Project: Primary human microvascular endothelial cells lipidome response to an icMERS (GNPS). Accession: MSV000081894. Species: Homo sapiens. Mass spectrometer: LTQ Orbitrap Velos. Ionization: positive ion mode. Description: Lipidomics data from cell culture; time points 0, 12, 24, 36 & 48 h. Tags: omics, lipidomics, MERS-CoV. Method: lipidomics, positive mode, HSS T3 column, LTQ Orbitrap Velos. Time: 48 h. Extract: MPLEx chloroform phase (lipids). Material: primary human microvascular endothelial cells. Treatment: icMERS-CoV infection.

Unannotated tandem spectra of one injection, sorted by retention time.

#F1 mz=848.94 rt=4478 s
848.944 / 100, 591.665 / 13, 829.932 / 8, 535.602 / 6, 590.661 / 5, 592.668 / 4, 830.936 / 4, 534.599 / 3, 846.939 / 2, 536.606 / 2, 563.633 / 1, 595.659 / 1

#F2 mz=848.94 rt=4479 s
830.429 / 100, 592.157 / 38, 536.121 / 20, 591.080 / 20, 829.781 / 10, 534.941 / 6, 564.074 / 3

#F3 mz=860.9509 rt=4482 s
860.948 / 100, 184.073 / 28, 548.617 / 11, 842.934 / 11, 590.661 / 9, 604.678 / 8, 300.326 / 6, 352.356 / 5, 549.625 / 4, 296.333 / 4, 591.663 / 4, 281.247 / 4, 650.726 / 3, 324.355 / 3, 843.968 / 3, 370.360 / 3, 282.314 / 3, 421.226 / 3, 203.916 / 3, 321.288 / 2, 338.316 / 2, 580.382 / 2, 651.250 / 2, 212.956 / 2, 356.377 / 2, 334.667 / 2, 108.038 / 2, 204.992 / 2, 229.170 / 2

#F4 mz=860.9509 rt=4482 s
844.037 / 100, 843.251 / 34, 842.169 / 10, 370.401 / 10, 300.356 / 3, 576.701 / 2, 211.262 / 2, 826.102 / 2, 590.805 / 2, 169.205 / 2, 197.230 / 2, 579.844 / 2, 548.781 / 2, 829.051 / 2, 577.721 / 2, 650.871 / 1, 281.210 / 1, 575.771 / 1, 167.145 / 1, 801.048 / 1, 604.841 / 1, 592.708 / 1, 520.707 / 1, 195.236 / 1, 181.157 / 1, 561.587 / 1, 578.780 / 1, 209.229 / 1, 267.266 / 1, 521.659 / 1, 803.121 / 1, 594.697 / 1, 563.612 / 1

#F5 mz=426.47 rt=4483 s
342.393 / 100, 408.464 / 97, 325.283 / 7, 258.319 / 6, 286.284 / 5, 370.425 / 4, 371.378 / 4, 281.287 / 4, 367.307 / 3, 324.373 / 3

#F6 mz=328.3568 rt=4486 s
310.375 / 100, 311.271 / 11, 268.193 / 1, 253.180 / 1

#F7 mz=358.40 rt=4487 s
339.403 / 100, 340.398 / 76

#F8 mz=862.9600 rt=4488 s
845.979 / 100, 845.337 / 70, 844.186 / 21, 356.368 / 18, 372.436 / 8, 589.474 / 6, 563.590 / 6, 591.645 / 6, 578.638 / 4, 606.641 / 4, 830.918 / 4, 577.669 / 3, 183.194 / 3, 579.622 / 3, 184.170 / 3, 549.663 / 3, 300.334 / 3, 733.942 / 2, 806.938 / 2, 509.592 / 2, 565.647 / 2, 268.279 / 2, 239.121 / 2, 799.916 / 2, 535.678 / 2, 564.487 / 2, 605.705 / 2, 664.804 / 2, 537.516 / 2, 540.574 / 2, 575.641 / 2, 272.249 / 2, 567.708 / 2, 766.004 / 2, 708.766 / 2, 827.317 / 2

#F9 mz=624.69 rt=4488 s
301.329 / 100, 339.381 / 86, 300.326 / 62, 302.332 / 45, 340.385 / 38, 338.378 / 34, 536.603 / 16, 329.362 / 7, 535.605 / 6, 494.554 / 6, 297.335 / 6, 409.459 / 4, 311.351 / 4, 493.550 / 4, 310.347 / 4, 296.331 / 3, 410.464 / 3, 452.505 / 3, 330.361 / 3, 578.649 / 3, 328.360 / 3, 586.673 / 2, 466.523 / 2, 282.316 / 2, 183.036 / 2, 144.820 / 2, 520.233 / 2, 285.126 / 2, 353.126 / 2, 153.940 / 2, 93.963 / 2, 250.272 / 2, 128.145 / 2

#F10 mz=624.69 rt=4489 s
301.344 / 100, 302.318 / 42, 339.390 / 7, 338.404 / 5, 535.629 / 4, 340.384 / 2, 493.603 / 2, 536.644 / 2, 329.375 / 2

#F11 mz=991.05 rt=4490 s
689.747 / 100, 579.628 / 62, 717.788 / 51, 605.625 / 39, 691.754 / 34, 974.069 / 17, 663.797 / 16, 973.119 / 16, 661.814 / 9, 577.626 / 9, 607.693 / 8, 703.853 / 6, 926.171 / 6, 591.688 / 5, 938.196 / 5, 956.146 / 4, 731.795 / 4, 551.656 / 3, 719.763 / 3, 908.322 / 3, 920.229 / 3, 745.877 / 3, 884.141 / 3, 935.140 / 3, 633.785 / 3, 592.820 / 2, 635.792 / 2, 903.191 / 2, 919.118 / 2, 942.262 / 2, 705.811 / 2, 690.904 / 2, 928.146 / 2, 922.202 / 2, 959.243 / 2, 523.573 / 2

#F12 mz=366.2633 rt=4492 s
197.060 / 100, 366.264 / 89, 290.254 / 24, 103.994 / 19, 228.736 / 17, 228.751 / 16

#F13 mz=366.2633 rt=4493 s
309.097 / 100, 340.160 / 49, 296.310 / 35, 339.211 / 34, 322.372 / 31, 338.339 / 28, 279.106 / 22, 307.215 / 21, 308.227 / 19, 222.195 / 19, 88.122 / 17, 178.116 / 17, 311.336 / 14, 236.282 / 12, 282.223 / 11, 325.377 / 10, 179.183 / 10, 123.101 / 10, 259.316 / 9, 268.296 / 8, 255.059 / 8, 202.185 / 8, 239.109 / 8, 212.211 / 8, 191.199 / 8, 226.289 / 7, 97.096 / 7, 288.313 / 7, 264.275 / 7, 111.117 / 7, 280.333 / 7, 271.200 / 6, 220.099 / 6, 241.280 / 6, 205.163 / 6, 200.009 / 6

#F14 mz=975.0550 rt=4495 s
957.193 / 100, 958.091 / 81, 940.132 / 45, 922.159 / 25, 919.136 / 17, 919.974 / 12, 943.141 / 11, 899.220 / 10, 939.133 / 9, 703.794 / 9, 916.886 / 9, 675.904 / 7, 808.948 / 6, 673.606 / 6, 930.943 / 6, 945.338 / 5, 634.682 / 5, 652.700 / 5, 650.902 / 5, 887.096 / 5, 720.696 / 5, 929.155 / 5, 627.639 / 5, 880.217 / 4, 936.559 / 4, 661.745 / 4, 848.120 / 4, 706.776 / 4, 718.756 / 4, 958.820 / 4, 666.758 / 4, 381.462 / 4, 678.810 / 4, 692.629 / 4, 920.974 / 4, 259.247 / 4

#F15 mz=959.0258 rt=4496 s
924.094 / 100, 942.126 / 25, 906.138 / 12, 941.209 / 10, 885.144 / 3, 940.109 / 2, 866.012 / 2

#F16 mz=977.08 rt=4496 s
246.186 / 100, 921.821 / 64, 123.116 / 60, 204.139 / 60, 636.551 / 53, 815.354 / 49, 874.585 / 47, 843.006 / 46, 869.529 / 46, 109.100 / 45, 110.093 / 45, 709.605 / 43, 449.216 / 43, 691.254 / 42, 788.957 / 41, 196.899 / 38, 158.949 / 37, 111.134 / 36

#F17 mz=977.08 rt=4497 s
959.109 / 100, 922.030 / 24, 941.242 / 10, 960.119 / 8, 942.117 / 8, 705.786 / 4, 928.157 / 4, 924.099 / 3, 933.120 / 3, 675.767 / 3, 703.838 / 3, 677.765 / 3, 866.076 / 2, 905.081 / 2, 591.851 / 2, 880.161 / 2, 920.839 / 2, 563.674 / 2, 592.835 / 2, 395.193 / 2, 577.649 / 1, 691.925 / 1, 919.043 / 1, 655.548 / 1, 764.016 / 1, 724.740 / 1, 723.620 / 1, 863.068 / 1, 907.083 / 1, 521.657 / 1, 947.335 / 1, 823.489 / 1, 717.901 / 1, 269.251 / 1, 689.901 / 1, 707.582 / 1

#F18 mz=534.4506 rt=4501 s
284.353 / 100, 296.281 / 30, 516.496 / 13, 517.500 / 9

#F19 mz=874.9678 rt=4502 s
858.079 / 100, 857.215 / 63, 856.173 / 12, 575.573 / 11, 562.742 / 9, 590.783 / 8, 578.732 / 7, 618.778 / 6, 577.625 / 6, 777.014 / 6, 840.082 / 6, 603.510 / 5, 601.578 / 5, 342.354 / 5, 522.697 / 4, 579.750 / 4, 563.723 / 3, 591.777 / 3, 576.758 / 3, 523.675 / 3, 538.617 / 2, 594.789 / 2, 842.978 / 2

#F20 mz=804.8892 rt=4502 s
300.326 / 100, 804.890 / 43, 296.332 / 29, 301.329 / 14, 282.316 / 13, 272.295 / 8, 786.879 / 8, 328.358 / 6, 297.335 / 5, 356.389 / 4, 787.883 / 4, 268.300 / 3, 244.263 / 2, 324.363 / 2, 283.319 / 2, 352.394 / 1, 254.285 / 1

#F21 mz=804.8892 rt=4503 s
300.344 / 100, 786.986 / 63, 787.948 / 26, 296.359 / 14, 282.319 / 9, 272.309 / 7, 301.315 / 6, 328.394 / 6, 356.416 / 5, 608.660 / 3

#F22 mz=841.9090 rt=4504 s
823.931 / 100, 757.848 / 14, 589.715 / 11, 645.807 / 11, 519.561 / 11, 771.890 / 11, 815.021 / 11, 603.729 / 10, 715.724 / 10, 729.904 / 9, 561.648 / 9, 517.610 / 9, 687.701 / 9, 673.753 / 9, 547.604 / 8, 631.787 / 8, 743.809 / 8, 559.609 / 8, 785.930 / 7, 533.548 / 7, 701.778 / 7, 575.640 / 7, 477.564 / 7, 617.764 / 6, 516.806 / 6, 421.500 / 6, 505.533 / 6, 601.721 / 6, 491.471 / 6, 463.486 / 6, 659.802 / 6, 602.899 / 6, 449.416 / 5, 573.625 / 5, 739.759 / 5, 393.486 / 5

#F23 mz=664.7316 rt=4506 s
646.845 / 100, 647.822 / 53, 352.461 / 35

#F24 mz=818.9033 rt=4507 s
801.924 / 100, 800.970 / 26, 356.393 / 10, 772.909 / 5, 580.750 / 4, 562.773 / 2, 787.033 / 2, 590.770 / 2, 534.675 / 2, 622.708 / 1, 758.848 / 1, 506.668 / 1, 354.342 / 1, 547.581 / 1, 563.750 / 1

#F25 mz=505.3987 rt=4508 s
109.101 / 100, 95.085 / 79, 337.406 / 48, 488.693 / 46

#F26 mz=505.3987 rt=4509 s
487.452 / 100, 488.217 / 45, 497.160 / 16, 469.527 / 15, 193.248 / 15, 281.279 / 12, 177.136 / 10, 151.164 / 9, 486.580 / 9, 445.453 / 9, 179.032 / 9, 447.450 / 9, 125.151 / 8, 417.808 / 8, 489.396 / 8, 449.394 / 7, 137.176 / 7, 111.120 / 7, 463.399 / 6, 337.171 / 6, 455.936 / 6, 253.105 / 6, 321.162 / 6, 266.187 / 6, 473.574 / 5, 408.414 / 5, 470.806 / 5, 341.040 / 5, 459.477 / 4, 498.493 / 4, 283.009 / 4, 377.417 / 4, 280.302 / 4, 433.726 / 4, 324.068 / 4, 148.085 / 4

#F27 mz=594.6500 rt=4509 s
538.592 / 100, 282.316 / 16, 520.581 / 10, 356.389 / 3, 300.326 / 2, 272.295 / 1

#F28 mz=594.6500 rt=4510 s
538.653 / 100, 356.427 / 26, 520.661 / 7, 300.346 / 4, 282.333 / 3, 576.709 / 3, 272.308 / 3

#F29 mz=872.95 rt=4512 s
856.030 / 100, 855.003 / 63, 774.975 / 20, 838.014 / 16, 836.998 / 6, 841.082 / 5, 843.190 / 5, 548.601 / 5, 575.620 / 5, 588.833 / 4, 603.867 / 4, 604.744 / 4, 815.086 / 3, 845.077 / 3, 788.949 / 3, 599.780 / 3, 562.649 / 3, 576.706 / 3, 839.141 / 3, 842.196 / 3, 340.423 / 3, 687.875 / 3, 746.917 / 3, 812.950 / 2, 590.740 / 2, 817.048 / 2, 616.724 / 2, 844.006 / 2, 284.329 / 2, 534.769 / 2, 662.824 / 2, 673.914 / 2, 560.756 / 2, 606.853 / 2, 831.174 / 2, 816.113 / 2

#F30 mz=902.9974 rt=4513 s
886.027 / 100, 603.621 / 100, 885.253 / 35, 884.284 / 12, 601.567 / 10, 868.070 / 7, 629.654 / 7, 605.653 / 7, 577.677 / 7, 575.674 / 7, 579.660 / 5, 547.667 / 5, 650.845 / 4, 631.710 / 4, 604.796 / 3, 370.454 / 3, 602.691 / 3, 590.761 / 2, 845.009 / 2, 871.060 / 2, 589.703 / 2, 281.349 / 2, 578.802 / 2, 197.169 / 2, 300.368 / 2, 183.173 / 2, 591.724 / 2, 253.269 / 2, 867.039 / 2, 842.925 / 2, 592.771 / 2, 195.224 / 1, 211.020 / 1, 576.741 / 1, 594.755 / 1, 580.747 / 1

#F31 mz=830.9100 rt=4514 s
812.919 / 100, 814.031 / 67, 803.074 / 26, 801.017 / 24, 562.738 / 22, 520.607 / 20, 561.667 / 18, 519.573 / 17, 795.060 / 15, 796.091 / 10, 787.022 / 10, 801.873 / 9, 797.005 / 9, 574.652 / 9, 396.422 / 8, 772.954 / 7, 184.141 / 7, 518.720 / 7, 548.765 / 7, 770.890 / 7, 506.617 / 6, 547.738 / 6, 798.982 / 6, 560.640 / 5, 365.443 / 5, 491.457 / 5, 309.335 / 4, 378.439 / 4, 804.012 / 4, 576.716 / 4, 602.695 / 4, 364.431 / 4, 563.790 / 4, 550.752 / 4, 533.659 / 4, 508.583 / 3

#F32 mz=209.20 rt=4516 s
149.064 / 100, 191.059 / 72, 167.062 / 54, 139.138 / 15, 190.073 / 3, 153.171 / 2, 206.248 / 2, 173.180 / 2, 169.049 / 1

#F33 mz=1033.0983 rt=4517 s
1015.146 / 100, 968.258 / 52, 1016.169 / 36, 980.277 / 33, 999.911 / 27, 998.217 / 21, 731.796 / 20, 984.067 / 19, 997.267 / 18, 977.056 / 13, 989.308 / 13, 925.894 / 12, 950.217 / 12, 982.182 / 12, 964.282 / 12, 908.205 / 11, 962.292 / 10, 649.779 / 10, 677.770 / 10, 970.265 / 10, 973.229 / 8, 966.155 / 8, 949.282 / 8, 648.877 / 8, 733.829 / 8, 851.851 / 8, 1005.004 / 7, 995.253 / 7, 945.340 / 7, 705.857 / 7, 926.668 / 6, 747.783 / 6, 772.891 / 6, 621.646 / 6, 704.877 / 6, 937.775 / 6

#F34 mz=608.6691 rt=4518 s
608.670 / 100, 282.315 / 37, 520.581 / 14, 296.331 / 5, 352.394 / 4, 590.660 / 4, 538.592 / 2, 454.499 / 2, 310.347 / 2, 338.379 / 1, 268.300 / 1, 254.284 / 1, 370.405 / 1, 591.662 / 1, 300.326 / 1, 356.389 / 1

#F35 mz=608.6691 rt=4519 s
282.323 / 100, 520.658 / 97, 590.729 / 50, 296.354 / 26, 591.710 / 20, 454.545 / 12, 538.640 / 11, 370.447 / 11, 268.324 / 7, 521.641 / 6, 254.318 / 3

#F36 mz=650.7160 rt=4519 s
328.375 / 100, 412.462 / 22, 454.538 / 19, 370.450 / 17, 496.585 / 16, 300.375 / 7, 594.755 / 4, 338.407 / 4, 282.337 / 3, 356.429 / 3, 328.997 / 2, 520.628 / 2, 562.737 / 2, 576.790 / 1, 632.812 / 1

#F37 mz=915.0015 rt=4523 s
898.065 / 100, 897.082 / 79, 880.088 / 42, 817.031 / 19, 859.044 / 14, 857.109 / 12, 896.420 / 11, 883.011 / 10, 873.049 / 9, 630.829 / 9, 879.135 / 8, 775.043 / 8, 789.095 / 7, 648.803 / 7, 831.075 / 7, 631.796 / 5, 578.754 / 5, 881.104 / 5, 592.717 / 5, 662.899 / 5, 746.901 / 5, 858.081 / 4, 704.945 / 4, 646.824 / 4, 536.698 / 4, 884.185 / 4, 605.860 / 4, 617.831 / 4, 620.729 / 4, 871.119 / 4, 619.733 / 4, 590.675 / 4, 865.207 / 3, 324.250 / 3, 284.290 / 3, 855.071 / 3

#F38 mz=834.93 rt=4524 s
680.724 / 100, 817.968 / 99, 816.924 / 74, 563.551 / 18, 638.690 / 16, 356.366 / 16, 535.562 / 10, 802.870 / 10, 745.005 / 10, 632.823 / 7, 534.646 / 7, 184.158 / 7, 566.566 / 6, 706.843 / 6, 636.814 / 6, 537.683 / 6, 554.620 / 5, 338.357 / 5, 594.722 / 5, 548.836 / 5, 622.632 / 5, 718.471 / 5, 577.508 / 4, 357.368 / 4, 679.576 / 4, 788.974 / 4, 550.882 / 4, 664.596 / 4, 662.756 / 4, 736.813 / 4, 329.243 / 4, 799.896 / 4, 549.584 / 4, 778.554 / 4, 282.254 / 4, 754.917 / 4

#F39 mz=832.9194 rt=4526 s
832.928 / 100, 184.073 / 50, 300.326 / 20, 356.390 / 15, 814.915 / 9, 328.355 / 8, 296.330 / 7, 576.569 / 5, 758.860 / 4, 457.485 / 4, 280.021 / 4, 310.347 / 4, 430.975 / 4, 305.174 / 4, 643.230 / 4, 740.460 / 3, 292.680 / 3, 656.428 / 3, 363.329 / 3, 350.177 / 3

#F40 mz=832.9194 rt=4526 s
816.045 / 100, 815.043 / 52, 787.029 / 10, 300.337 / 10, 184.041 / 4, 272.289 / 4, 552.780 / 3, 328.330 / 3, 563.685 / 3, 282.284 / 3, 798.074 / 2, 354.868 / 2, 799.114 / 2, 340.387 / 2, 678.725 / 2, 680.029 / 2, 774.958 / 2, 590.766 / 2, 580.671 / 2, 816.652 / 2, 325.277 / 2, 813.417 / 1, 714.508 / 1, 647.852 / 1, 533.640 / 1, 577.749 / 1, 549.838 / 1, 606.877 / 1, 760.018 / 1, 562.713 / 1, 510.838 / 1, 788.975 / 1, 452.654 / 1, 564.679 / 1, 423.297 / 1, 267.252 / 1
